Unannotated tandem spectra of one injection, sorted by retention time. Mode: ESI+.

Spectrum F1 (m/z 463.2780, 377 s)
72.050; 8 | 95.059; 8 | 121.078; 6 | 123.095; 9 | 165.107; 9 | 193.060; 6 | 215.158; 7 | 277.206; 9 | 299.052; 6 | 300.050; 6 | 321.225; 7 | 322.241; 6 | 355.213; 20 | 356.223; 8 | 382.302; 12 | 405.217; 6 | 405.263; 6 | 420.274; 8 | 461.248; 10 | 461.305; 11 | 463.276; 100

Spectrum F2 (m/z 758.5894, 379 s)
184.055; 100 | 185.058; 7 | 236.134; 6 | 295.217; 5 | 393.290; 3 | 415.278; 5 | 480.367; 7 | 491.370; 5 | 498.376; 26 | 499.379; 7 | 575.502; 13 | 576.503; 4 | 671.523; 94 | 672.527; 43 | 673.530; 10 | 684.556; 16 | 685.559; 8 | 758.593; 57

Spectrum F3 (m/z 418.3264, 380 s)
84.051; 5 | 107.061; 4 | 122.074; 3 | 154.993; 4 | 248.190; 3 | 304.260; 9 | 316.256; 6 | 372.320; 100 | 373.322; 33 | 374.333; 13 | 418.327; 95

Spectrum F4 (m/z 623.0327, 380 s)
277.204; 26 | 278.207; 5 | 289.934; 4 | 295.214; 9 | 331.945; 9 | 333.194; 13 | 351.949; 7 | 393.965; 17 | 395.960; 4 | 413.971; 12 | 415.967; 10 | 455.983; 15 | 457.980; 5 | 475.992; 17 | 477.984; 34 | 540.004; 85 | 541.005; 9 | 558.015; 25 | 623.032; 100

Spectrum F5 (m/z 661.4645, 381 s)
279.223; 1 | 317.198; 5 | 318.206; 2 | 319.213; 2 | 321.232; 2 | 333.191; 2 | 335.216; 3 | 339.183; 1 | 349.225; 3 | 365.222; 35 | 366.229; 9 | 367.238; 28 | 368.243; 5 | 369.243; 1 | 391.288; 2 | 622.031; 1 | 627.425; 3 | 629.443; 2 | 641.444; 2 | 659.449; 46 | 661.465; 100

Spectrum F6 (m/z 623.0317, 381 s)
277.204; 20 | 290.918; 4 | 295.214; 4 | 331.944; 10 | 333.194; 9 | 351.953; 7 | 393.964; 14 | 395.961; 4 | 413.971; 12 | 415.967; 11 | 455.982; 17 | 457.977; 5 | 475.990; 18 | 477.984; 34 | 478.980; 4 | 540.004; 89 | 541.008; 9 | 558.015; 31 | 623.032; 100

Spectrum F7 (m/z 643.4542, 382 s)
317.199; 100 | 318.202; 24 | 319.210; 4 | 321.232; 14 | 349.226; 36 | 350.231; 8 | 367.237; 7 | 641.434; 6 | 643.453; 60

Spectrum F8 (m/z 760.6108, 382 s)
184.055; 100 | 185.058; 4 | 236.135; 6 | 480.366; 5 | 498.376; 24 | 499.379; 7 | 575.502; 16 | 576.506; 7 | 671.523; 23 | 672.527; 7 | 684.557; 3 | 758.585; 18 | 760.611; 51

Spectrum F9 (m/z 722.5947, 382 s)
84.053; 5 | 95.059; 4 | 102.030; 5 | 120.941; 4 | 130.062; 19 | 222.118; 17 | 236.135; 4 | 414.350; 4 | 460.359; 48 | 461.363; 13 | 484.362; 18 | 485.357; 5 | 599.502; 12 | 600.506; 5 | 621.486; 17 | 622.486; 11 | 623.501; 5 | 624.500; 4 | 676.589; 5 | 719.510; 8 | 720.474; 6 | 722.596; 100

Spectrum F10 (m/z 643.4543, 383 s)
277.201; 7 | 278.206; 4 | 295.214; 5 | 317.198; 100 | 318.204; 15 | 319.216; 10 | 321.232; 7 | 322.237; 5 | 335.210; 4 | 349.227; 33 | 350.228; 7 | 351.235; 4 | 365.224; 3 | 367.237; 11 | 368.236; 3 | 641.423; 6 | 641.463; 4 | 643.453; 44

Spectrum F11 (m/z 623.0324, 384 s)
269.925; 5 | 277.203; 9 | 289.931; 5 | 331.945; 11 | 351.952; 9 | 393.964; 18 | 413.973; 14 | 415.966; 9 | 455.984; 18 | 457.977; 5 | 475.989; 18 | 477.986; 33 | 540.004; 90 | 541.003; 9 | 558.015; 27 | 623.031; 100

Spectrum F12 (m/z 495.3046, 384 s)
86.069; 3 | 123.056; 4 | 154.987; 5 | 263.221; 3 | 313.269; 3 | 337.264; 7 | 355.215; 45 | 356.219; 12 | 381.271; 3 | 418.305; 4 | 479.207; 3 | 492.355; 3 | 493.325; 11 | 495.304; 100

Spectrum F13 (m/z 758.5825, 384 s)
184.055; 100 | 185.058; 7 | 236.135; 4 | 480.365; 5 | 498.375; 22 | 499.380; 6 | 575.502; 20 | 576.506; 8 | 599.504; 4 | 671.521; 24 | 672.526; 9 | 684.555; 4 | 758.587; 17

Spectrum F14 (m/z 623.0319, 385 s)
277.203; 5 | 289.931; 6 | 331.944; 9 | 351.951; 8 | 353.948; 5 | 393.964; 15 | 413.969; 9 | 415.967; 11 | 455.983; 19 | 457.977; 7 | 475.990; 18 | 477.986; 35 | 540.003; 97 | 541.007; 9 | 558.015; 29 | 623.032; 100

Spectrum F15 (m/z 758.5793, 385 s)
184.055; 100 | 185.059; 8 | 498.377; 18 | 499.380; 6 | 575.503; 18 | 576.504; 7 | 599.505; 3 | 671.522; 21 | 672.527; 10 | 684.553; 3 | 758.586; 17

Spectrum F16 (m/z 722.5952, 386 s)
95.059; 5 | 120.941; 7 | 130.062; 18 | 132.079; 5 | 222.118; 12 | 236.138; 5 | 277.205; 5 | 460.359; 35 | 461.361; 10 | 462.361; 4 | 484.358; 15 | 485.360; 8 | 599.503; 17 | 600.504; 8 | 601.513; 7 | 621.483; 24 | 622.489; 19 | 623.498; 10 | 676.589; 7 | 719.463; 13 | 720.486; 7 | 722.595; 100

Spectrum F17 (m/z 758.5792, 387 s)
184.055; 100 | 185.059; 6 | 236.133; 3 | 337.264; 5 | 424.257; 4 | 498.377; 16 | 499.381; 5 | 575.503; 17 | 576.506; 7 | 599.503; 6 | 671.522; 23 | 672.528; 8 | 758.585; 18

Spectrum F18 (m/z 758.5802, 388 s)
184.055; 100 | 185.058; 8 | 236.134; 4 | 337.265; 10 | 498.375; 15 | 499.379; 4 | 575.500; 17 | 576.505; 6 | 599.501; 5 | 671.523; 15 | 672.525; 10 | 684.553; 3 | 758.589; 19

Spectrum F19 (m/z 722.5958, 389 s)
84.052; 5 | 95.057; 7 | 120.943; 16 | 130.063; 27 | 222.117; 11 | 321.231; 5 | 460.360; 50 | 461.361; 15 | 484.361; 32 | 498.376; 5 | 599.502; 32 | 600.510; 18 | 601.515; 6 | 621.484; 40 | 622.490; 27 | 623.494; 9 | 676.606; 5 | 677.599; 5 | 719.460; 13 | 719.506; 7 | 720.464; 11 | 722.594; 100

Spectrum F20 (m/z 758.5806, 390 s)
184.055; 100 | 185.058; 6 | 236.133; 3 | 337.266; 12 | 480.364; 3 | 498.376; 16 | 499.378; 4 | 531.407; 3 | 575.500; 18 | 576.507; 7 | 599.505; 9 | 600.506; 3 | 671.522; 23 | 672.527; 11 | 673.529; 3 | 684.555; 5 | 685.561; 3 | 758.586; 18

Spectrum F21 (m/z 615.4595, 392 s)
277.202; 3 | 278.208; 3 | 301.204; 3 | 303.222; 5 | 317.200; 30 | 318.200; 20 | 319.212; 11 | 321.231; 8 | 333.193; 3 | 335.209; 100 | 336.215; 20 | 337.225; 5 | 595.431; 18 | 596.434; 10 | 597.444; 7 | 599.460; 4 | 612.429; 15 | 613.440; 41 | 615.460; 88

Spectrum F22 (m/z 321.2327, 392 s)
97.074; 5 | 109.039; 8 | 111.054; 8 | 119.063; 9 | 123.056; 71 | 124.061; 8 | 135.058; 15 | 137.074; 13 | 172.070; 5 | 177.106; 7 | 179.123; 100 | 180.127; 15 | 265.167; 51 | 266.175; 6 | 303.217; 15 | 319.178; 6 | 319.218; 7 | 321.233; 61

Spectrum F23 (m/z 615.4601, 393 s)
139.089; 2 | 249.207; 3 | 277.205; 3 | 295.215; 3 | 317.197; 23 | 318.202; 12 | 319.208; 5 | 321.231; 6 | 335.209; 56 | 336.212; 11 | 337.224; 6 | 595.431; 26 | 596.437; 6 | 597.433; 3 | 599.460; 4 | 612.429; 11 | 613.443; 47 | 615.460; 100

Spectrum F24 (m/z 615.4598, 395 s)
224.048; 3 | 295.214; 3 | 303.210; 3 | 315.184; 4 | 317.198; 28 | 318.200; 20 | 319.213; 10 | 320.216; 7 | 321.230; 5 | 333.197; 8 | 335.211; 46 | 336.213; 7 | 337.224; 5 | 356.067; 3 | 357.058; 4 | 595.431; 9 | 596.434; 3 | 599.469; 4 | 612.432; 17 | 613.332; 3 | 613.443; 50 | 615.462; 100

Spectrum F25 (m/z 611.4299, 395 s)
223.046; 14 | 284.996; 8 | 293.201; 5 | 299.056; 8 | 301.202; 9 | 315.185; 19 | 316.185; 6 | 317.200; 62 | 318.203; 10 | 319.213; 43 | 320.218; 10 | 321.232; 6 | 333.194; 16 | 335.211; 33 | 355.064; 28 | 356.060; 8 | 357.057; 7 | 359.023; 7 | 371.093; 7 | 596.445; 5 | 609.346; 5 | 611.431; 100

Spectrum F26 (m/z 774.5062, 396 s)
177.092; 8 | 184.054; 68 | 188.084; 5 | 232.112; 6 | 253.238; 4 | 277.201; 6 | 335.207; 5 | 351.243; 5 | 457.231; 5 | 461.196; 5 | 589.522; 22 | 590.523; 13 | 599.496; 6 | 677.479; 4 | 685.537; 6 | 686.546; 12 | 771.487; 11 | 771.594; 5 | 772.482; 5 | 772.534; 5 | 772.602; 17 | 774.505; 100

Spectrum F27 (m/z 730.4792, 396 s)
89.032; 2 | 133.063; 4 | 144.055; 3 | 166.071; 3 | 177.095; 4 | 188.084; 2 | 277.205; 2 | 293.195; 2 | 337.264; 3 | 377.208; 1 | 474.377; 2 | 491.369; 6 | 492.372; 1 | 531.399; 3 | 532.404; 2 | 575.505; 2 | 589.517; 1 | 631.491; 2 | 727.466; 3 | 728.501; 3 | 728.555; 1 | 730.478; 100

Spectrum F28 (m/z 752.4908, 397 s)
133.065; 9 | 166.069; 6 | 184.055; 20 | 188.083; 4 | 277.203; 10 | 319.214; 4 | 488.388; 10 | 498.372; 4 | 599.502; 27 | 600.519; 5 | 635.452; 6 | 651.456; 5 | 653.477; 35 | 654.479; 17 | 655.493; 12 | 671.528; 8 | 749.554; 6 | 749.623; 4 | 750.504; 4 | 750.546; 4 | 750.628; 100 | 752.491; 75

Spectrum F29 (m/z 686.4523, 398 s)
89.032; 5 | 133.063; 5 | 144.054; 3 | 166.071; 3 | 177.091; 2 | 188.083; 1 | 210.100; 2 | 232.114; 2 | 254.126; 1 | 277.205; 1 | 295.215; 1 | 333.180; 1 | 335.210; 1 | 365.225; 1 | 367.239; 2 | 377.203; 2 | 421.236; 1 | 672.560; 1 | 683.446; 2 | 684.439; 1 | 684.477; 2 | 686.451; 100

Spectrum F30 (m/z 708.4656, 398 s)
89.032; 4 | 133.064; 3 | 144.054; 2 | 177.092; 6 | 277.206; 3 | 295.212; 3 | 319.217; 3 | 351.247; 4 | 377.203; 2 | 391.234; 3 | 417.252; 3 | 437.180; 2 | 597.452; 3 | 607.392; 3 | 611.456; 3 | 613.479; 3 | 614.478; 2 | 664.449; 2 | 705.519; 5 | 706.411; 2 | 706.487; 5 | 708.465; 100

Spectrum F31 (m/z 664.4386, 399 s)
89.032; 3 | 133.062; 3 | 144.054; 3 | 166.072; 2 | 177.093; 3 | 188.085; 1 | 210.098; 1 | 221.120; 1 | 277.203; 1 | 317.198; 1 | 319.216; 1 | 331.170; 1 | 341.192; 1 | 351.240; 1 | 367.239; 1 | 373.224; 2 | 377.201; 1 | 622.031; 4 | 661.458; 3 | 661.961; 1 | 662.476; 2 | 664.438; 100

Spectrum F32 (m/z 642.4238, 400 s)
85.073; 1 | 89.030; 2 | 133.062; 3 | 144.054; 2 | 166.070; 2 | 177.094; 2 | 188.085; 2 | 210.100; 1 | 277.205; 1 | 301.206; 1 | 319.214; 2 | 333.192; 1 | 335.207; 1 | 343.215; 2 | 344.224; 1 | 351.237; 1 | 365.221; 2 | 367.236; 2 | 377.204; 2 | 639.416; 2 | 640.412; 2 | 642.424; 100

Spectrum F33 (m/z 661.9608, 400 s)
89.034; 34 | 105.045; 31 | 133.071; 20 | 177.092; 23 | 232.108; 20 | 237.097; 19 | 254.128; 28 | 299.247; 20 | 321.227; 62 | 335.211; 31 | 337.263; 23 | 357.140; 20 | 365.217; 19 | 367.239; 30 | 371.221; 25 | 551.330; 37 | 622.026; 25 | 659.447; 100 | 660.451; 37

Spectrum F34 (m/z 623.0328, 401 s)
125.969; 4 | 287.936; 5 | 289.934; 7 | 331.944; 12 | 333.941; 4 | 351.952; 10 | 353.948; 5 | 373.955; 4 | 393.964; 20 | 413.971; 16 | 415.967; 15 | 455.982; 18 | 457.978; 5 | 475.989; 20 | 477.986; 36 | 540.003; 89 | 541.006; 10 | 558.015; 29 | 620.409; 81 | 620.913; 58 | 621.414; 27 | 623.032; 100

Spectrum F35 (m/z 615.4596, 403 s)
195.081; 3 | 235.116; 15 | 236.118; 3 | 277.203; 6 | 295.215; 4 | 303.218; 5 | 304.220; 3 | 316.185; 3 | 317.199; 5 | 319.216; 18 | 320.220; 4 | 335.209; 100 | 336.215; 25 | 337.216; 3 | 612.422; 3 | 612.502; 4 | 613.335; 3 | 613.441; 23 | 615.459; 56

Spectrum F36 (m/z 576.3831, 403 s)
85.071; 2 | 89.031; 2 | 93.041; 3 | 95.059; 3 | 144.058; 3 | 147.096; 2 | 166.068; 3 | 177.092; 2 | 185.113; 2 | 276.256; 1 | 277.207; 4 | 277.261; 1 | 303.219; 1 | 321.235; 2 | 548.380; 1 | 573.432; 6 | 573.489; 4 | 574.436; 3 | 576.384; 100

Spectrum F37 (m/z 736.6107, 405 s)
236.134; 14 | 305.239; 1 | 456.365; 5 | 457.365; 3 | 461.198; 2 | 474.375; 39 | 475.380; 11 | 476.382; 2 | 480.363; 4 | 481.367; 1 | 498.376; 14 | 499.380; 4 | 575.500; 2 | 599.502; 3 | 600.504; 1 | 734.592; 1 | 736.611; 100

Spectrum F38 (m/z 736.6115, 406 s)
144.081; 3 | 162.092; 1 | 163.987; 1 | 236.134; 10 | 237.134; 2 | 321.231; 1 | 456.365; 4 | 457.370; 1 | 474.376; 34 | 475.379; 10 | 476.382; 2 | 480.365; 3 | 481.373; 1 | 498.377; 10 | 499.383; 5 | 575.500; 1 | 599.501; 2 | 736.612; 100

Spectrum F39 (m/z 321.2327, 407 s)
91.026; 3 | 109.039; 13 | 122.047; 3 | 123.057; 39 | 135.054; 6 | 137.072; 7 | 147.094; 3 | 165.110; 4 | 179.125; 100 | 180.126; 10 | 191.124; 6 | 193.140; 5 | 265.127; 4 | 265.166; 18 | 266.170; 4 | 279.181; 5 | 303.222; 7 | 321.234; 39

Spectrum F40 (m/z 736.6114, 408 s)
144.080; 1 | 236.134; 9 | 305.236; 1 | 456.364; 6 | 457.366; 2 | 461.206; 2 | 474.375; 32 | 475.379; 10 | 476.378; 2 | 480.365; 3 | 481.362; 1 | 498.378; 12 | 499.382; 3 | 575.502; 2 | 599.503; 2 | 736.611; 100

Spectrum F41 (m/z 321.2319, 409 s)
95.056; 4 | 109.039; 7 | 123.056; 26 | 135.057; 5 | 179.124; 100 | 180.128; 8 | 193.139; 4 | 205.143; 3 | 265.167; 23 | 266.168; 4 | 321.232; 28

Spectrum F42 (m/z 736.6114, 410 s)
144.080; 2 | 236.134; 12 | 237.140; 2 | 321.230; 3 | 456.363; 5 | 457.368; 2 | 461.200; 3 | 474.376; 34 | 475.377; 11 | 476.380; 2 | 480.365; 4 | 498.376; 15 | 499.378; 4 | 575.502; 2 | 599.499; 2 | 733.549; 4 | 734.554; 3 | 736.611; 100

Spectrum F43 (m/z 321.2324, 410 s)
109.040; 8 | 123.057; 29 | 135.058; 6 | 179.124; 100 | 180.127; 10 | 193.139; 4 | 265.167; 17 | 303.221; 4 | 321.232; 31

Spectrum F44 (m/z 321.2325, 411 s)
95.058; 4 | 109.039; 9 | 123.057; 44 | 124.060; 4 | 135.058; 7 | 137.074; 4 | 179.124; 100 | 180.128; 9 | 193.141; 3 | 265.167; 22 | 266.169; 4 | 303.219; 4 | 321.232; 27

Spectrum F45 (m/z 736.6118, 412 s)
144.078; 1 | 236.136; 11 | 237.138; 2 | 305.236; 1 | 321.234; 4 | 456.365; 6 | 457.368; 2 | 461.199; 1 | 474.375; 35 | 475.377; 10 | 476.390; 1 | 480.365; 3 | 481.374; 1 | 498.376; 13 | 499.381; 4 | 500.382; 2 | 575.506; 1 | 599.500; 2 | 733.546; 23 | 734.551; 12 | 736.611; 100

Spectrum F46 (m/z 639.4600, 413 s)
179.125; 4 | 301.203; 19 | 302.206; 4 | 319.215; 100 | 320.217; 21 | 321.232; 21 | 322.235; 6 | 343.215; 75 | 344.219; 16

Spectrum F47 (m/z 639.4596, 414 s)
121.078; 4 | 122.075; 4 | 133.064; 8 | 179.124; 5 | 251.148; 4 | 277.201; 5 | 301.202; 13 | 302.207; 8 | 310.300; 4 | 317.198; 75 | 318.202; 19 | 319.216; 100 | 320.217; 36 | 321.233; 30 | 322.236; 7 | 343.216; 65 | 344.217; 24 | 357.193; 3 | 361.218; 3 | 365.100; 5 | 379.168; 3 | 637.409; 4

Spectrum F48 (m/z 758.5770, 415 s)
184.054; 100 | 185.059; 4 | 263.223; 3 | 337.265; 3 | 498.372; 4 | 575.501; 18 | 576.511; 6 | 599.501; 19 | 600.504; 6 | 671.523; 11 | 672.525; 7 | 673.532; 3 | 758.588; 17

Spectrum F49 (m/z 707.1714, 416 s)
109.076; 2 | 132.079; 2 | 176.047; 2 | 224.050; 2 | 277.206; 2 | 321.230; 2 | 355.058; 2 | 356.065; 3 | 357.060; 3 | 358.066; 2 | 359.026; 2 | 367.239; 4 | 446.338; 5 | 484.378; 1 | 551.330; 2 | 609.507; 2 | 613.489; 3 | 663.449; 2 | 703.508; 2 | 704.515; 3 | 705.526; 17 | 707.169; 100

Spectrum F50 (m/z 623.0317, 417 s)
289.931; 8 | 291.927; 4 | 331.944; 9 | 351.951; 6 | 353.949; 5 | 373.958; 4 | 393.964; 18 | 395.960; 4 | 413.971; 10 | 415.965; 13 | 455.983; 16 | 457.978; 6 | 475.990; 26 | 477.984; 31 | 478.986; 5 | 540.003; 88 | 541.008; 11 | 558.016; 26 | 623.032; 100

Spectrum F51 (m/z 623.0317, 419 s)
125.969; 5 | 289.933; 6 | 311.937; 5 | 331.942; 8 | 351.951; 10 | 353.950; 4 | 373.956; 5 | 393.963; 18 | 395.960; 6 | 413.972; 17 | 415.965; 15 | 455.981; 14 | 457.979; 6 | 475.988; 18 | 477.985; 36 | 540.005; 99 | 541.008; 11 | 558.013; 28 | 623.032; 100

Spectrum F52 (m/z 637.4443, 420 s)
301.203; 3 | 317.199; 100 | 318.201; 22 | 319.213; 24 | 321.233; 16 | 322.235; 3 | 343.215; 26 | 344.221; 6

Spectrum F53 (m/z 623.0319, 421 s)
125.967; 5 | 289.933; 5 | 329.949; 5 | 331.946; 12 | 351.952; 9 | 353.947; 7 | 373.954; 5 | 393.964; 21 | 413.971; 15 | 415.967; 12 | 455.983; 20 | 457.976; 6 | 475.990; 17 | 477.986; 29 | 478.984; 7 | 540.003; 92 | 541.005; 7 | 558.013; 28 | 623.031; 100

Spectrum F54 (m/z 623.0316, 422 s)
287.935; 4 | 289.932; 6 | 290.915; 4 | 331.946; 12 | 351.949; 7 | 353.944; 5 | 373.957; 4 | 393.960; 18 | 413.969; 12 | 415.965; 12 | 455.983; 19 | 457.978; 5 | 475.987; 16 | 477.985; 31 | 540.004; 83 | 541.006; 9 | 558.014; 30 | 623.032; 100

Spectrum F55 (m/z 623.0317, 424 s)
248.967; 4 | 289.933; 5 | 309.942; 4 | 331.946; 9 | 351.951; 7 | 393.965; 19 | 395.964; 5 | 413.971; 13 | 415.967; 13 | 455.982; 18 | 457.977; 6 | 475.990; 21 | 477.986; 35 | 478.983; 4 | 540.004; 92 | 541.006; 8 | 558.015; 25 | 623.033; 100

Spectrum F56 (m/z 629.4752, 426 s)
123.019; 7 | 156.114; 6 | 176.047; 13 | 223.075; 8 | 249.130; 44 | 281.125; 6 | 303.225; 8 | 317.204; 6 | 318.196; 6 | 335.209; 8 | 349.227; 100 | 350.228; 12 | 365.107; 6 | 387.333; 6 | 459.238; 6 | 541.465; 6 | 627.336; 6 | 627.496; 6 | 629.472; 64

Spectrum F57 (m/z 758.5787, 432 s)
184.055; 100 | 185.058; 4 | 263.223; 7 | 337.266; 5 | 498.377; 3 | 575.504; 17 | 576.508; 7 | 577.522; 3 | 599.502; 23 | 600.509; 6 | 601.517; 8 | 613.482; 3 | 671.521; 25 | 672.533; 13 | 673.530; 4 | 684.556; 4 | 755.420; 4 | 758.584; 18

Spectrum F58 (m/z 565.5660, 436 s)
132.078; 3 | 281.282; 13 | 282.269; 100 | 283.270; 22 | 299.296; 24 | 300.298; 7 | 309.316; 22 | 310.300; 85 | 311.303; 18 | 312.312; 4 | 327.326; 20 | 328.331; 10 | 563.374; 7 | 565.568; 10

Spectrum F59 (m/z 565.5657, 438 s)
281.282; 19 | 282.267; 95 | 283.269; 18 | 299.293; 20 | 300.296; 6 | 309.317; 17 | 310.300; 100 | 311.304; 39 | 312.309; 4 | 327.329; 22 | 328.328; 9 | 562.404; 5 | 565.566; 9

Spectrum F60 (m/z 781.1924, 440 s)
124.977; 4 | 184.055; 100 | 207.981; 5 | 781.182; 10

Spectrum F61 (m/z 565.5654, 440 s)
281.285; 13 | 282.268; 89 | 283.271; 21 | 299.295; 21 | 300.297; 4 | 309.314; 21 | 310.300; 100 | 311.303; 30 | 327.328; 23 | 328.331; 5 | 562.401; 3 | 565.564; 7

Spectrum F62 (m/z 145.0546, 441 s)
62.898; 9 | 77.009; 5 | 121.943; 13 | 128.026; 100 | 129.024; 18 | 131.940; 4 | 145.053; 30

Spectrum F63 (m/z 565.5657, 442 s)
281.283; 17 | 282.268; 97 | 283.271; 16 | 299.295; 25 | 300.297; 4 | 309.316; 21 | 310.301; 100 | 311.304; 19 | 327.328; 20 | 328.336; 4 | 565.564; 8

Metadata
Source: Polyporus leptocephalus
Instrument: impact HD
Material: mushroom fruiting body tissue
Setting: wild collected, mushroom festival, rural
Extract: methanol
Title: Mount Pisgah Mushrooms 2019 Samples
